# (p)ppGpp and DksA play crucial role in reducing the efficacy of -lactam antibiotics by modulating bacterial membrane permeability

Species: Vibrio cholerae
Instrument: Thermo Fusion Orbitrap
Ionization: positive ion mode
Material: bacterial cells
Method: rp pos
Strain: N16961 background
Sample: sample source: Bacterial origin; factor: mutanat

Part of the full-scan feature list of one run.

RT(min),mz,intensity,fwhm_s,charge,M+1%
4.65,289.237,4.5e3,18,-,-
4.65,152.017,4.5e3,37,-,-
4.65,83.049,4.1e3,41,-,-
4.65,255.196,3.7e3,21,-,-
4.68,175.110,4.1e3,39,-,-
4.68,206.067,3.8e3,25,-,-
4.68,95.049,3.4e3,21,-,-
4.71,100.076,8.1e3,41,-,-
4.71,235.190,4.2e3,30,-,-
4.71,144.102,3.4e3,19,-,-
4.74,280.994,1.1e4,142,-,-
4.74,321.319,4.5e3,32,-,-
4.74,161.117,3.7e3,16,-,-
4.77,193.122,5.1e3,44,-,-
4.77,239.076,4.1e3,34,-,-
4.77,267.196,4.1e3,30,-,-
4.77,81.053,3.8e3,34,-,-
4.77,192.944,3.6e3,34,-,-
4.80,183.174,1.2e4,191,-,-
4.80,563.555,7.0e3,16,-,-
4.80,279.272,4.4e3,25,-,-
4.80,225.148,3.8e3,23,-,-
4.80,195.100,3.8e3,18,-,-
4.82,537.099,1.6e4,14,2,49
4.82,400.146,1.0e4,7,-,-
4.82,548.090,6.8e3,23,-,-
4.82,359.316,5.5e3,16,-,-
4.82,267.232,3.2e3,25,-,-
4.85,203.128,4.7e3,87,-,-
4.85,185.006,4.6e3,94,-,-
4.85,236.209,4.5e3,27,-,-
4.85,265.216,4.4e3,19,-,-
4.85,257.136,3.8e3,32,-,-
4.85,165.024,3.0e3,18,-,-
4.88,348.160,9.9e3,66,-,-
4.88,161.981,9.0e3,181,-,-
4.88,171.102,6.1e3,19,-,-
4.88,222.149,5.6e3,14,-,-
4.88,221.084,4.3e3,21,-,-
4.88,223.097,3.5e3,37,-,-
4.91,141.091,1.3e4,151,-,-
4.91,153.007,4.8e3,25,-,-
4.91,129.066,4.7e3,34,-,-
4.91,152.017,4.4e3,34,-,-
4.91,311.256,4.0e3,41,-,-
4.91,173.985,3.9e3,25,-,-
4.91,617.197,3.4e3,37,-,-
4.94,217.105,9.5e3,16,-,-
4.94,129.054,5.5e3,16,-,-
4.94,136.076,4.6e3,60,-,-
4.94,85.029,4.1e3,41,-,-
4.94,191.179,3.8e3,18,-,-
4.94,234.946,3.8e3,11,-,-
4.97,227.164,4.8e3,19,-,-
4.97,295.090,4.3e3,11,-,-
4.97,203.107,4.3e3,18,-,-
4.97,102.009,3.3e3,14,-,-
5.00,195.123,8.9e3,30,-,-
5.00,255.196,5.5e3,67,-,-
5.00,115.038,5.5e3,44,-,-
5.00,316.133,4.5e3,7,-,-
5.00,173.154,4.4e3,41,-,-
5.00,277.249,4.2e3,23,-,-
5.00,172.977,3.6e3,9,-,-
5.03,456.046,6.8e3,11,-,-
5.03,100.039,4.5e3,48,-,-
5.03,112.076,4.3e3,14,-,-
5.03,137.077,3.3e3,18,-,-
5.06,171.101,5.6e3,11,-,-
5.06,185.042,5.4e3,51,-,-
5.06,95.061,4.9e3,80,-,-
5.06,383.168,4.9e3,37,-,-
5.06,253.180,4.6e3,16,-,-
5.06,464.131,4.1e3,19,-,-
5.06,175.097,3.8e3,19,-,-
5.06,112.084,3.8e3,21,-,-
5.06,293.288,3.6e3,16,-,-
5.06,158.081,3.5e3,28,-,-
5.09,241.205,7.5e3,64,-,-
5.09,217.032,3.2e3,11,-,-
5.12,430.088,4.9e3,83,-,-
5.12,179.105,4.6e3,58,-,-
5.12,306.243,4.2e3,30,-,-
5.12,239.089,4.2e3,19,-,-
5.12,111.055,3.1e3,9,-,-
5.15,183.102,9.6e3,27,-,-
5.15,299.198,4.2e3,39,-,-
5.18,257.136,4.6e3,16,-,-
5.18,206.067,4.3e3,18,-,-
5.18,104.071,4.1e3,23,-,-
5.18,207.211,3.4e3,21,-,-
5.21,203.016,1.0e4,113,-,-
5.21,217.107,6.7e3,62,-,-
5.21,315.155,6.2e3,9,-,-
5.21,241.180,5.8e3,106,-,-
5.21,142.167,5.1e3,35,-,-
5.21,160.097,3.9e3,65,-,-
5.21,185.081,3.6e3,16,-,-
5.21,161.133,3.2e3,21,-,-
5.24,171.101,7.2e3,12,-,-
5.24,243.196,4.9e3,25,-,-
5.24,119.070,4.2e3,78,-,-
5.24,158.126,4.1e3,30,-,-
5.24,278.233,4.1e3,19,-,-
5.24,189.112,3.9e3,23,-,-
5.24,292.220,3.7e3,14,-,-
5.24,219.211,2.9e3,9,-,-
5.27,167.107,1.4e4,94,-,-
5.27,405.125,8.8e3,241,-,-
5.27,151.075,8.2e3,82,-,-
5.27,218.220,5.2e3,43,-,-
5.27,387.096,4.5e3,21,-,-
5.27,199.094,4.3e3,51,-,-
5.27,178.964,3.6e3,21,-,-
5.27,215.201,3.6e3,27,-,-
5.30,181.002,5.8e3,248,-,-
5.30,211.133,4.6e3,106,-,-
5.30,213.221,4.4e3,27,-,-
5.30,128.115,4.3e3,25,-,-
5.30,274.939,3.9e3,21,-,-
5.33,213.149,6.5e3,87,-,-
5.33,117.102,5.0e3,44,-,-
5.33,164.980,4.9e3,39,-,-
5.33,203.143,4.4e3,82,-,-
5.33,428.382,4.3e3,9,-,-
5.36,195.099,6.1e3,35,-,-
5.36,172.977,4.8e3,14,-,-
5.36,115.087,3.7e3,27,-,-
5.36,158.096,3.2e3,11,-,-
5.36,320.288,2.9e3,7,-,-
5.39,277.265,9.8e3,234,-,-
5.39,594.158,6.3e3,92,-,-
5.39,129.054,6.0e3,16,-,-
5.39,223.133,4.1e3,12,-,-
5.42,167.107,1.4e4,9,-,-
5.42,135.023,9.4e3,199,-,-
5.42,171.102,8.0e3,25,-,-
5.42,238.079,7.5e3,67,-,-
5.42,449.122,5.8e3,106,-,-
5.42,203.059,5.7e3,28,-,-
5.42,250.201,4.8e3,41,-,-
5.42,221.084,3.3e3,14,-,-
5.44,520.139,6.1e3,30,-,-
5.44,126.100,4.0e3,11,-,-
5.44,145.086,3.5e3,14,-,-
5.47,345.043,5.9e3,23,-,-
5.47,446.135,5.1e3,11,-,-
5.47,299.198,4.4e3,11,-,-
5.47,163.018,4.4e3,27,-,-
5.47,83.049,4.2e3,16,-,-
5.47,289.237,3.8e3,18,-,-
5.50,560.070,1.5e4,7,-,-
5.50,169.047,5.0e3,83,-,-
5.50,115.038,4.7e3,23,-,-
5.50,220.178,4.7e3,48,-,-
5.50,265.216,4.6e3,9,-,-
5.50,392.288,4.5e3,51,-,-
5.50,82.945,4.5e3,32,-,-
5.50,173.081,4.3e3,23,-,-
5.50,123.044,4.1e3,30,-,-
5.53,153.052,6.1e3,92,-,-
5.53,203.107,5.0e3,19,-,-
5.53,100.084,4.7e3,39,-,-
5.56,332.280,6.0e3,131,-,-
5.56,256.175,5.6e3,9,-,-
5.56,153.007,4.9e3,44,-,-
5.56,85.029,4.6e3,19,-,-
5.56,299.295,3.8e3,9,-,-
5.56,223.096,3.3e3,21,-,-
5.56,191.179,3.1e3,14,-,-
5.59,243.232,5.9e3,48,-,-
5.59,159.969,4.2e3,46,-,-
5.59,131.961,4.2e3,28,-,-
5.59,263.249,3.6e3,16,-,-
5.62,222.149,6.4e3,7,-,-
5.62,168.008,5.2e3,108,-,-
5.62,203.128,5.2e3,50,-,-
5.62,129.054,4.7e3,16,-,-
5.62,175.112,4.4e3,25,-,-
5.62,393.298,4.0e3,50,-,-
5.62,166.086,4.0e3,18,-,-
5.62,216.129,3.8e3,11,-,-
5.62,316.133,3.7e3,23,-,-
5.65,167.107,1.4e4,14,-,-
5.65,149.081,8.0e3,21,-,-
5.65,229.180,6.3e3,209,-,-
5.65,103.039,3.8e3,21,-,-
5.68,129.054,6.8e3,25,-,-
5.68,137.059,5.3e3,11,-,-
5.68,241.954,5.0e3,18,-,-
5.68,139.050,4.7e3,50,-,-
5.68,234.946,4.5e3,27,-,-
5.68,352.282,4.1e3,21,-,-
5.68,201.112,4.0e3,66,-,-
5.68,159.982,3.4e3,25,-,-
5.71,195.123,6.7e3,51,-,-
5.71,186.157,4.2e3,21,-,-
5.71,242.220,4.0e3,21,-,-
5.71,122.089,3.6e3,11,-,-
5.71,167.055,3.1e3,9,-,-
